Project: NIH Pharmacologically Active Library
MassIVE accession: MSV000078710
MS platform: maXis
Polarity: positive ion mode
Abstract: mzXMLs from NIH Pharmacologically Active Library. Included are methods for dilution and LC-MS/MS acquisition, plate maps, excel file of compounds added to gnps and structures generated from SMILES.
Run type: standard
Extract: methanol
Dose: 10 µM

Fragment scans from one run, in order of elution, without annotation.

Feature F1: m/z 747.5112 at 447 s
205.080 [0.215] | 251.089 [0.730] | 407.161 [0.212]
693.337 [0.263] | 695.348 [0.248] | 709.380 [1.000]
710.382 [0.587] | 711.380 [0.453] | 744.519 [0.237]
745.523 [0.503]

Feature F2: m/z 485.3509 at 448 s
119.090 [0.279] | 149.078 [0.181] | 208.881 [0.240]
249.136 [0.191] | 282.330 [0.177] | 287.156 [0.191]
341.191 [0.172] | 403.299 [0.245] | 483.408 [0.191]
485.352 [1.000]

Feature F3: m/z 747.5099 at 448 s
187.071 [0.234] | 251.090 [0.380] | 269.115 [0.234]
631.404 [0.222] | 687.491 [0.254] | 693.337 [0.228]
709.380 [1.000] | 710.372 [0.205] | 711.380 [0.389]
711.387 [0.348]

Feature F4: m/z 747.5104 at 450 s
251.090 [0.360] | 252.098 [0.216] | 489.173 [0.146]
693.353 [0.161] | 694.340 [0.159] | 709.380 [1.000]
710.392 [0.241] | 711.380 [0.479] | 745.545 [0.199]
747.507 [0.413]

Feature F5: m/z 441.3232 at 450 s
111.043 [0.295] | 141.929 [0.333] | 166.043 [0.295]
167.145 [0.321] | 180.138 [0.295] | 190.976 [0.289]
220.224 [0.391] | 285.008 [0.276] | 341.309 [0.321]
441.319 [1.000]

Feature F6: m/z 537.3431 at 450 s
121.064 [0.982] | 149.060 [0.687] | 193.044 [0.583]
194.050 [0.730] | 213.076 [1.000] | 365.196 [0.652]
423.187 [0.965] | 475.291 [0.617] | 478.326 [0.600]
537.345 [0.948]

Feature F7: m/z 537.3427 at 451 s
91.058 [0.558] | 101.034 [0.539] | 177.053 [1.000]
213.074 [0.586] | 237.118 [0.673] | 264.266 [0.760]
267.127 [0.712] | 321.132 [0.567] | 497.280 [0.596]
535.324 [0.712]

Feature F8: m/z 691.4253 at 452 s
145.902 [0.698] | 363.192 [0.658] | 382.300 [0.605]
447.292 [1.000] | 453.791 [0.605] | 545.818 [0.671]
564.117 [0.658] | 676.911 [0.724] | 688.444 [0.711]
689.095 [0.605]

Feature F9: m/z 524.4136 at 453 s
135.084 [0.386] | 178.126 [0.372] | 268.168 [0.662]
283.264 [1.000] | 284.266 [0.353] | 286.175 [0.449]
340.317 [0.348] | 480.265 [0.580] | 482.295 [0.367]
521.274 [0.333]

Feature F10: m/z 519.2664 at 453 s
282.845 [0.094] | 346.169 [0.100] | 365.179 [0.094]
402.239 [0.150] | 479.270 [1.000] | 480.269 [0.378]
481.280 [0.152] | 483.373 [0.096] | 517.371 [0.207]
519.261 [0.906]

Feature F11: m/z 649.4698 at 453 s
149.062 [0.424] | 238.144 [0.364] | 284.152 [0.515]
300.157 [0.394] | 456.295 [0.354] | 568.429 [0.737]
589.443 [0.798] | 590.410 [0.338] | 647.448 [0.571]
649.465 [1.000]

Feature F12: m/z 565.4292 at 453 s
108.076 [0.205] | 136.079 [0.192] | 308.056 [0.197]
346.784 [0.197] | 501.949 [0.201] | 562.356 [0.192]
562.889 [0.197] | 563.290 [0.201] | 563.377 [1.000]
565.422 [0.534]

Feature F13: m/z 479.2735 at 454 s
176.182 [0.034] | 190.025 [0.034] | 250.939 [0.051]
251.047 [0.117] | 252.052 [0.071] | 253.048 [0.052]
308.126 [0.066] | 363.176 [0.040] | 364.177 [0.047]
479.267 [1.000]

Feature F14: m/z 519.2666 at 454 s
193.022 [0.059] | 251.045 [0.123] | 363.173 [0.071]
401.226 [0.072] | 479.267 [0.757] | 480.276 [0.076]
481.277 [0.078] | 503.238 [0.087] | 517.374 [0.056]
519.263 [1.000]

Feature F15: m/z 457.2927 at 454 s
135.118 [0.255] | 137.126 [0.225] | 216.111 [0.290]
289.102 [0.905] | 290.100 [0.229] | 300.088 [0.221]
345.161 [0.416] | 346.164 [0.251] | 401.220 [1.000]
402.231 [0.221]

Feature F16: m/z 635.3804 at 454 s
187.071 [0.226] | 205.083 [0.305] | 211.097 [0.336]
233.080 [0.317] | 251.089 [1.000] | 252.096 [0.238]
269.104 [0.199] | 325.157 [0.260] | 575.350 [0.226]
635.376 [0.498]

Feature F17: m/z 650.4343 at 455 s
212.986 [0.493] | 396.276 [0.660] | 456.287 [0.607]
537.340 [1.000] | 568.404 [0.640] | 589.436 [0.680]
590.408 [0.840] | 591.396 [0.480] | 647.435 [0.733]
648.435 [0.480]

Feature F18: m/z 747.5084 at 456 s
205.087 [0.300] | 233.079 [0.198] | 251.091 [0.578]
252.096 [0.164] | 688.486 [0.237] | 693.347 [0.237]
709.379 [0.954] | 710.384 [0.319] | 711.381 [0.342]
747.502 [1.000]

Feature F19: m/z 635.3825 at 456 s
187.073 [0.597] | 205.086 [1.000] | 211.098 [0.354]
233.081 [0.514] | 251.091 [0.520] | 269.099 [0.329]
575.357 [0.732] | 576.362 [0.290] | 632.438 [0.287]
633.421 [0.376]

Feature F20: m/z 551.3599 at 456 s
151.078 [0.427] | 161.061 [0.188] | 179.070 [0.349]
185.079 [0.575] | 197.075 [0.206] | 207.064 [0.195]
225.077 [0.365] | 437.216 [0.418] | 549.337 [0.729]
551.354 [1.000]

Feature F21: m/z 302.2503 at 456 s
49.928 [0.362] | 84.922 [0.384] | 130.057 [0.464]
157.080 [0.341] | 184.105 [0.348] | 212.239 [0.587]
230.157 [0.341] | 271.199 [0.319] | 286.186 [0.391]
286.220 [1.000]

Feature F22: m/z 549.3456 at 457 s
133.065 [0.438] | 151.074 [0.327] | 161.060 [0.465]
185.078 [0.376] | 197.075 [0.289] | 207.063 [0.442]
225.076 [0.535] | 321.137 [0.289] | 437.216 [0.402]
549.341 [1.000]

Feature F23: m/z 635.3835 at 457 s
147.082 [0.506] | 187.072 [0.519] | 205.086 [0.516]
251.091 [0.978] | 252.096 [0.596] | 269.100 [0.695]
403.202 [0.410] | 632.422 [0.635] | 633.435 [0.404]
635.378 [1.000]

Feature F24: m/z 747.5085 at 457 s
205.083 [0.464] | 251.091 [0.381] | 269.100 [0.232]
463.228 [0.302] | 635.366 [0.197] | 687.478 [0.188]
709.380 [1.000] | 710.383 [0.369] | 711.380 [0.449]
747.503 [0.634]

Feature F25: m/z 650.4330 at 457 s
177.053 [0.409] | 196.066 [0.369] | 213.075 [1.000]
284.151 [0.520] | 478.281 [0.329] | 537.344 [0.298]
590.405 [0.462] | 591.400 [0.355] | 647.444 [0.320]
648.448 [0.365]

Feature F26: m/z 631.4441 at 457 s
159.082 [0.794] | 191.072 [0.469] | 205.090 [0.600]
233.084 [0.738] | 251.091 [1.000] | 293.160 [0.587]
325.166 [0.419] | 457.274 [0.538] | 569.390 [0.613]
570.384 [0.494]

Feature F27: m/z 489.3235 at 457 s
251.053 [0.802] | 286.219 [0.413] | 288.960 [0.421]
307.114 [0.661] | 339.286 [0.413] | 364.172 [0.587]
377.203 [0.438] | 487.354 [0.479] | 487.387 [0.512]
489.326 [1.000]

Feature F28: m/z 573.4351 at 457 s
132.983 [0.195] | 140.149 [0.225] | 184.892 [0.187]
187.158 [0.195] | 215.176 [0.225] | 461.303 [0.236]
463.238 [0.337] | 466.110 [0.187] | 571.321 [0.221]
573.435 [1.000]

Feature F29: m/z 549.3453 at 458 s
133.064 [0.711] | 151.075 [0.292] | 161.060 [1.000]
179.072 [0.725] | 189.055 [0.385] | 207.065 [0.582]
225.075 [0.583] | 489.316 [0.665] | 490.312 [0.294]
549.338 [0.666]

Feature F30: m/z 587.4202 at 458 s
117.087 [0.136] | 151.141 [0.126] | 246.191 [0.121]
301.216 [0.131] | 459.076 [0.118] | 519.259 [0.179]
520.256 [0.134] | 547.381 [0.134] | 548.359 [0.146]
587.414 [1.000]

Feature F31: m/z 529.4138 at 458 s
133.067 [0.158] | 161.061 [0.213] | 193.047 [0.155]
207.068 [0.292] | 208.066 [0.255] | 225.074 [0.289]
483.386 [0.179] | 527.341 [0.201] | 527.431 [0.268]
529.408 [1.000]

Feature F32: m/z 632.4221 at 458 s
128.065 [0.496] | 205.087 [0.533] | 226.951 [0.570]
251.090 [1.000] | 403.208 [0.701] | 458.236 [0.453]
524.313 [0.474] | 573.418 [0.562] | 630.068 [0.460]
630.403 [0.686]

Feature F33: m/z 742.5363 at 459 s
159.080 [0.529] | 205.082 [1.000] | 251.092 [0.814]
258.160 [0.559] | 460.258 [0.677] | 575.364 [0.657]
630.395 [0.843] | 632.422 [0.637] | 687.520 [0.510]
738.495 [0.706]

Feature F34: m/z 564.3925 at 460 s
151.851 [0.574] | 194.117 [0.683] | 239.055 [1.000]
241.146 [0.614] | 258.134 [0.901] | 392.246 [0.753]
482.374 [0.862] | 504.357 [0.891] | 561.365 [0.673]
562.404 [0.772]

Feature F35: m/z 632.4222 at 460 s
205.084 [0.421] | 233.082 [0.391] | 244.134 [0.544]
251.094 [0.619] | 266.129 [0.406] | 293.172 [1.000]
460.271 [0.401] | 520.291 [0.440] | 572.396 [0.525]
630.399 [0.614]

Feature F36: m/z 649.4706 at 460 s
147.118 [0.318] | 241.108 [0.347] | 314.104 [0.324]
365.196 [0.312] | 423.189 [0.318] | 477.317 [0.763]
535.326 [1.000] | 536.319 [0.306] | 589.426 [0.300]
647.446 [0.659]

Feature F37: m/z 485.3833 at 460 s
97.068 [0.133] | 156.084 [0.090] | 213.006 [0.090]
252.154 [0.088] | 365.395 [0.088] | 374.186 [0.088]
435.237 [0.122] | 459.118 [0.111] | 478.196 [0.096]
485.379 [1.000]

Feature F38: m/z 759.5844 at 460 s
290.226 [0.605] | 359.197 [0.518] | 376.878 [0.568]
407.189 [0.605] | 468.816 [0.728] | 535.318 [0.876]
587.373 [0.531] | 647.436 [0.950] | 757.483 [1.000]
758.067 [0.543]

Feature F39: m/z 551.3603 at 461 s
139.076 [1.000] | 161.059 [0.381] | 167.069 [0.572]
179.072 [0.873] | 183.064 [0.607] | 185.082 [0.854]
225.079 [0.435] | 489.322 [0.388] | 491.334 [0.454]
549.344 [0.628]

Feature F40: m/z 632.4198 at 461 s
205.088 [0.635] | 206.089 [0.505] | 223.097 [0.474]
233.074 [0.479] | 251.088 [0.458] | 266.140 [0.620]
293.167 [0.823] | 308.155 [0.427] | 572.390 [1.000]
575.348 [0.463]

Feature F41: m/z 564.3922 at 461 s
156.061 [0.800] | 158.964 [0.400] | 240.124 [0.964]
258.126 [0.614] | 370.259 [1.000] | 392.241 [0.871]
482.376 [0.793] | 504.367 [0.686] | 505.368 [0.486]
561.401 [0.557]

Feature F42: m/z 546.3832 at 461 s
151.074 [0.454] | 183.067 [0.506] | 207.068 [0.319]
225.075 [1.000] | 243.103 [0.259] | 378.194 [0.287]
434.250 [0.601] | 489.322 [0.267] | 543.386 [0.857]
544.395 [0.629]

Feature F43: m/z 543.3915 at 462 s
122.098 [0.140] | 173.021 [0.165] | 184.067 [0.140]
222.103 [0.148] | 223.098 [0.148] | 263.105 [0.156]
358.163 [0.145] | 434.251 [0.341] | 541.187 [0.156]
543.393 [1.000]

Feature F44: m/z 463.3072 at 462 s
157.058 [0.097] | 163.149 [0.115] | 213.006 [0.101]
215.082 [0.103] | 242.124 [0.103] | 301.127 [0.101]
351.181 [0.435] | 352.180 [0.153] | 455.684 [0.095]
463.304 [1.000]

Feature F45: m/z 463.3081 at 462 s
113.059 [0.086] | 180.994 [0.091] | 207.248 [0.090]
225.053 [0.098] | 307.044 [0.090] | 323.168 [0.136]
351.177 [1.000] | 352.179 [0.260] | 353.192 [0.143]
407.238 [0.163]

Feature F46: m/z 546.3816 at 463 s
183.064 [0.889] | 207.066 [0.526] | 377.198 [0.614]
435.254 [0.585] | 489.322 [0.766] | 543.383 [1.000]
543.418 [0.708] | 544.364 [1.000] | 544.394 [0.872]
546.375 [0.848]

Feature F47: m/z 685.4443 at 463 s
117.096 [0.085] | 145.090 [0.087] | 172.077 [0.076]
188.104 [0.079] | 327.108 [0.079] | 415.254 [0.101]
463.306 [0.087] | 547.423 [0.084] | 683.442 [0.134]
685.435 [1.000]

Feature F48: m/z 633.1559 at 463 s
158.972 [0.118] | 184.887 [0.122] | 211.109 [0.120]
244.129 [0.137] | 282.039 [0.153] | 460.262 [0.122]
463.276 [0.141] | 572.392 [0.126] | 631.402 [0.418]
633.148 [1.000]

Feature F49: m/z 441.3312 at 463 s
109.064 [1.000] | 125.056 [0.230] | 141.055 [0.348]
144.090 [0.223] | 153.047 [0.363] | 156.089 [0.258]
181.050 [0.523] | 186.087 [0.227] | 192.097 [0.227]
218.111 [0.219]

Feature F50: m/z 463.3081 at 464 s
47.908 [0.118] | 141.052 [0.275] | 165.079 [0.140]
226.955 [0.121] | 292.138 [0.121] | 351.174 [0.365]
353.190 [0.220] | 383.129 [0.130] | 460.322 [0.140]
463.303 [1.000]

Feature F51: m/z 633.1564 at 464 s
149.051 [0.188] | 176.103 [0.164] | 248.126 [0.202]
266.138 [0.249] | 283.042 [0.164] | 293.178 [0.238]
301.066 [0.202] | 604.885 [0.164] | 631.431 [0.525]
633.150 [1.000]

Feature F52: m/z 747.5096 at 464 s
187.075 [0.288] | 205.082 [0.186] | 251.090 [0.541]
687.480 [0.205] | 693.340 [0.185] | 709.377 [1.000]
710.383 [0.564] | 711.374 [0.167] | 744.519 [0.162]
745.525 [0.272]

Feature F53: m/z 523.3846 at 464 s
163.030 [0.491] | 205.192 [0.411] | 239.101 [0.482]
252.873 [0.554] | 375.203 [0.438] | 381.346 [0.447]
481.331 [0.438] | 520.280 [0.411] | 521.473 [0.821]
523.379 [1.000]

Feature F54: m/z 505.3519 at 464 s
279.093 [0.309] | 281.094 [0.245] | 357.807 [0.277]
391.212 [0.573] | 392.218 [0.318] | 393.212 [0.573]
394.230 [0.268] | 503.237 [0.245] | 503.335 [0.809]
505.351 [1.000]

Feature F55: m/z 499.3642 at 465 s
161.084 [0.711] | 174.075 [0.615] | 221.078 [0.976]
242.846 [0.663] | 268.706 [0.663] | 441.213 [1.000]
459.307 [0.735] | 497.276 [0.844] | 497.332 [0.940]
497.379 [0.723]

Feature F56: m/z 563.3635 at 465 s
96.090 [0.231] | 169.087 [0.231] | 197.078 [0.454]
282.280 [0.252] | 348.222 [0.227] | 503.335 [0.290]
521.382 [0.252] | 561.396 [0.315] | 563.362 [1.000]
563.370 [0.866]

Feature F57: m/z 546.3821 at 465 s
119.047 [0.235] | 138.066 [0.204] | 155.974 [0.215]
165.059 [0.238] | 183.070 [0.292] | 377.182 [0.215]
432.223 [0.423] | 437.208 [0.273] | 490.319 [0.285]
546.378 [1.000]

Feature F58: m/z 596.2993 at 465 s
123.120 [0.034] | 139.001 [0.034] | 213.128 [0.036]
239.159 [0.037] | 309.113 [0.034] | 311.306 [0.036]
441.224 [0.035] | 497.276 [0.142] | 563.369 [0.036]
596.291 [1.000]

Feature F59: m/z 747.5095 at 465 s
187.073 [0.261] | 205.085 [0.359] | 233.078 [0.354]
251.091 [0.446] | 269.099 [0.318] | 693.349 [0.364]
709.378 [1.000] | 710.377 [0.448] | 711.378 [0.252]
747.500 [0.723]

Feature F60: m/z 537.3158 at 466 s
123.118 [0.037] | 184.886 [0.043] | 193.780 [0.036]
233.225 [0.033] | 242.777 [0.036] | 288.131 [0.035]
329.082 [0.054] | 339.384 [0.032] | 352.092 [0.034]
537.308 [1.000]

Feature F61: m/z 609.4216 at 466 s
61.936 [0.698] | 158.965 [0.683] | 252.894 [0.683]
266.149 [0.793] | 385.180 [0.698] | 399.272 [1.000]
400.776 [0.920] | 441.233 [0.905] | 497.285 [0.778]
555.362 [0.873]

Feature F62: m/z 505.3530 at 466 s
133.091 [0.560] | 161.127 [0.571] | 164.145 [0.571]
252.877 [0.912] | 285.125 [0.582] | 377.250 [0.560]
415.383 [0.527] | 448.325 [0.681] | 502.750 [0.637]
503.331 [1.000]

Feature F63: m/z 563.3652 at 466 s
134.999 [0.528] | 199.098 [0.915] | 225.136 [0.519]
310.311 [0.698] | 347.141 [0.594] | 403.208 [0.877]
404.211 [0.509] | 504.336 [0.736] | 521.446 [0.585]
563.367 [1.000]

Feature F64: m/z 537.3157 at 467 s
105.070 [0.041] | 175.140 [0.040] | 188.954 [0.046]
207.930 [0.042] | 297.276 [0.065] | 305.897 [0.049]
347.202 [0.043] | 381.805 [0.046] | 395.055 [0.040]
537.309 [1.000]

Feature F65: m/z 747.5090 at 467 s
205.088 [0.246] | 223.097 [0.242] | 233.080 [0.250]
251.090 [0.224] | 252.093 [0.232] | 269.101 [0.627]
687.478 [0.332] | 709.380 [1.000] | 710.383 [0.391]
747.499 [0.572]

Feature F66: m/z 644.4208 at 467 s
205.130 [0.180] | 219.134 [0.187] | 228.142 [0.192]
234.147 [0.369] | 262.147 [0.272] | 422.189 [0.235]
535.307 [0.211] | 584.402 [0.197] | 586.379 [0.194]
644.412 [1.000]

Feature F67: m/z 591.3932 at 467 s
207.027 [0.402] | 348.772 [0.427] | 391.306 [0.376]
405.324 [0.402] | 479.258 [1.000] | 480.264 [0.513]
588.404 [0.573] | 589.376 [0.393] | 589.423 [0.598]
589.840 [0.419]

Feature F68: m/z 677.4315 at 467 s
161.066 [0.588] | 217.136 [0.741] | 231.103 [0.635]
251.087 [0.682] | 403.267 [0.612] | 505.274 [1.000]
505.347 [0.588] | 673.744 [0.600] | 674.466 [0.765]
675.454 [0.765]

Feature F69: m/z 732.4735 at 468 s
84.865 [0.377] | 145.076 [0.383] | 250.141 [0.383]
324.176 [0.344] | 328.167 [0.377] | 415.269 [0.416]
494.312 [0.364] | 730.002 [0.364] | 730.445 [1.000]
730.481 [0.669]

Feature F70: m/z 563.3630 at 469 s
151.076 [0.545] | 179.071 [0.997] | 197.080 [1.000]
198.083 [0.318] | 239.089 [0.338] | 391.208 [0.338]
449.268 [0.367] | 503.330 [0.359] | 560.394 [0.606]
563.358 [0.735]

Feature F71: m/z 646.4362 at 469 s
132.087 [0.248] | 205.095 [0.234] | 256.130 [0.298]
274.142 [0.238] | 347.174 [0.238] | 475.291 [0.252]
584.385 [0.262] | 585.395 [0.255] | 586.406 [0.227]
644.405 [1.000]

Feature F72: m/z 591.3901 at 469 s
117.094 [0.172] | 136.076 [0.176] | 238.102 [0.204]
344.891 [0.150] | 406.081 [0.153] | 479.259 [0.291]
480.266 [0.259] | 552.173 [0.150] | 589.474 [0.144]
591.384 [1.000]

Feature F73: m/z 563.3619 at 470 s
133.066 [0.343] | 151.075 [0.653] | 179.070 [1.000]
197.080 [0.635] | 239.092 [0.340] | 448.269 [0.412]
451.230 [0.441] | 560.393 [0.437] | 561.391 [0.337]
563.359 [0.872]

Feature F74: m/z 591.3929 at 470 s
344.156 [0.075] | 367.138 [0.117] | 371.197 [0.084]
405.190 [0.109] | 461.250 [0.094] | 479.262 [0.294]
480.268 [0.108] | 589.426 [0.091] | 589.748 [0.072]
591.386 [1.000]

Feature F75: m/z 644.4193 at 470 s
207.139 [0.340] | 223.096 [0.330] | 234.147 [0.395]
474.284 [0.296] | 478.323 [0.415] | 584.394 [0.449]
586.397 [0.344] | 641.439 [0.337] | 642.420 [0.452]
644.412 [1.000]

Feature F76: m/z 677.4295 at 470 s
279.081 [0.286] | 393.159 [0.179] | 453.170 [0.182]
495.248 [0.187] | 505.279 [0.249] | 547.286 [0.229]
603.346 [0.154] | 617.395 [0.547] | 618.391 [0.187]
677.421 [1.000]

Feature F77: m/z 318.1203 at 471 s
187.880 [0.113] | 230.151 [0.115] | 232.169 [0.141]
260.207 [0.113] | 261.213 [0.121] | 286.213 [0.145]
287.210 [0.117] | 300.230 [0.660] | 301.238 [0.386]
316.263 [1.000]

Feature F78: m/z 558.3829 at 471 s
105.067 [0.204] | 236.125 [0.190] | 334.122 [0.243]
336.137 [0.180] | 388.242 [0.340] | 446.251 [0.739]
447.250 [0.257] | 448.261 [0.370] | 500.366 [0.227]
558.377 [1.000]

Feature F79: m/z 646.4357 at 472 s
205.085 [0.178] | 216.139 [0.210] | 223.096 [0.331]
234.147 [0.155] | 262.144 [0.163] | 280.154 [0.228]
474.285 [0.297] | 586.408 [0.306] | 587.415 [0.265]
646.427 [1.000]

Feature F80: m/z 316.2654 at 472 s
141.027 [0.100] | 160.108 [0.102] | 199.125 [0.102]
202.082 [0.112] | 265.026 [0.106] | 286.218 [0.322]
300.230 [0.371] | 301.236 [0.371] | 302.233 [0.114]
316.264 [1.000]

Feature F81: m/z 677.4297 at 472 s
351.092 [0.106] | 453.163 [0.115] | 487.262 [0.108]
505.277 [0.163] | 565.408 [0.130] | 617.394 [0.408]
618.412 [0.172] | 675.449 [0.159] | 675.512 [0.137]
677.428 [1.000]

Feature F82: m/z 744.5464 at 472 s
187.076 [0.342] | 205.087 [0.440] | 223.095 [0.353]
233.082 [0.518] | 251.091 [1.000] | 269.100 [0.719]
460.260 [0.283] | 684.520 [0.313] | 685.476 [0.429]
687.476 [0.507]

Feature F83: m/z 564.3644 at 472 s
135.078 [0.178] | 161.061 [0.175] | 179.068 [0.187]
197.081 [1.000] | 389.249 [0.241] | 451.225 [0.175]
501.374 [0.252] | 561.393 [0.285] | 562.404 [0.168]
564.365 [0.226]

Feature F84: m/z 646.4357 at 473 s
234.148 [0.247] | 244.132 [0.167] | 262.144 [0.287]
280.154 [0.192] | 284.151 [0.185] | 302.133 [0.229]
414.258 [0.233] | 474.279 [0.263] | 586.401 [0.479]
646.428 [1.000]

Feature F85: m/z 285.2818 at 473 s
55.070 [0.484] | 103.073 [0.581] | 135.117 [0.548]
156.990 [0.495] | 176.861 [0.495] | 184.115 [1.000]
185.113 [0.946] | 208.105 [0.495] | 211.096 [0.688]
272.136 [0.516]

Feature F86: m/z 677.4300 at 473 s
143.083 [0.197] | 233.074 [0.183] | 431.203 [0.168]
505.270 [0.230] | 506.281 [0.149] | 617.408 [0.492]
618.402 [0.222] | 674.456 [0.187] | 675.434 [0.210]
677.422 [1.000]

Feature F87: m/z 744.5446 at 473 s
187.073 [0.567] | 233.081 [0.804] | 251.091 [1.000]
269.100 [0.892] | 463.228 [0.349] | 515.331 [0.466]
572.393 [0.444] | 684.520 [0.377] | 687.476 [0.426]
744.536 [0.784]

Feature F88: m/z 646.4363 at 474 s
223.091 [0.473] | 235.131 [0.861] | 262.146 [0.831]
280.156 [0.677] | 414.260 [0.637] | 474.278 [0.438]
477.315 [0.478] | 586.404 [1.000] | 644.390 [0.776]
644.423 [0.711]

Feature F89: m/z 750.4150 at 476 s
187.075 [0.114] | 233.078 [0.105] | 693.343 [0.187]
694.349 [0.115] | 709.379 [1.000] | 710.383 [0.583]
711.380 [0.466] | 712.384 [0.255] | 747.505 [0.130]
748.503 [0.133]

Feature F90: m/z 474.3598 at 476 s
125.058 [0.310] | 135.044 [0.236] | 153.055 [1.000]
171.064 [0.287] | 305.174 [0.182] | 362.229 [0.239]
363.225 [0.209] | 365.195 [0.614] | 366.193 [0.158]
417.298 [0.191]

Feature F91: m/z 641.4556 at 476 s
214.124 [0.130] | 221.042 [0.116] | 312.160 [0.193]
318.197 [0.118] | 335.196 [0.127] | 477.320 [1.000]
478.320 [0.319] | 533.281 [0.127] | 639.397 [0.116]
641.457 [0.250]

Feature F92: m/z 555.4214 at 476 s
163.110 [0.121] | 218.128 [0.192] | 236.131 [0.352]
263.199 [0.145] | 279.155 [0.158] | 313.180 [0.350]
391.277 [1.000] | 392.293 [0.291] | 500.390 [0.121]
552.324 [0.172]

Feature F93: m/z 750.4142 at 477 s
251.093 [0.107] | 693.348 [0.164] | 694.349 [0.128]
695.337 [0.124] | 696.355 [0.082] | 709.379 [1.000]
710.381 [0.370] | 711.379 [0.597] | 712.378 [0.161]
747.504 [0.084]

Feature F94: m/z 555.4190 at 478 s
206.120 [0.339] | 236.116 [0.251] | 313.174 [0.491]
391.280 [1.000] | 392.285 [0.258] | 402.174 [0.343]
443.281 [0.254] | 553.345 [0.392] | 553.895 [0.212]
555.419 [0.413]

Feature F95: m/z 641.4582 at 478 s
179.072 [0.576] | 225.075 [1.000] | 242.117 [0.602]
278.137 [0.822] | 403.267 [0.576] | 413.272 [0.636]
429.319 [0.534] | 474.354 [0.585] | 477.313 [0.619]
639.407 [0.729]

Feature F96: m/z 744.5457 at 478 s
251.092 [1.000] | 254.153 [0.604] | 269.105 [0.958]
308.144 [0.583] | 318.163 [0.597] | 463.228 [0.632]
572.389 [0.694] | 573.386 [0.653] | 663.496 [0.646]
685.481 [0.660]

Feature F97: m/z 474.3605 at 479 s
248.082 [0.199] | 249.066 [0.813] | 250.063 [0.225]
305.128 [0.473] | 306.130 [0.233] | 360.213 [0.212]
361.191 [0.687] | 362.203 [0.218] | 362.227 [0.307]
474.355 [1.000]

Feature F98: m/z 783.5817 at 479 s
301.139 [0.110] | 393.297 [1.000] | 394.301 [0.248]
395.306 [0.069] | 413.266 [0.812] | 414.267 [0.146]
415.273 [0.046]

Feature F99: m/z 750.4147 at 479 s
251.094 [0.229] | 413.262 [0.101] | 653.326 [0.125]
693.346 [0.217] | 694.357 [0.088] | 709.374 [1.000]
710.384 [0.428] | 711.378 [0.802] | 712.376 [0.246]
747.497 [0.105]

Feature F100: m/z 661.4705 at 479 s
246.152 [0.365] | 274.144 [0.224] | 292.156 [0.248]
486.277 [0.192] | 549.331 [0.194] | 598.407 [0.442]
599.408 [0.291] | 658.422 [0.706] | 659.433 [0.648]
661.463 [1.000]
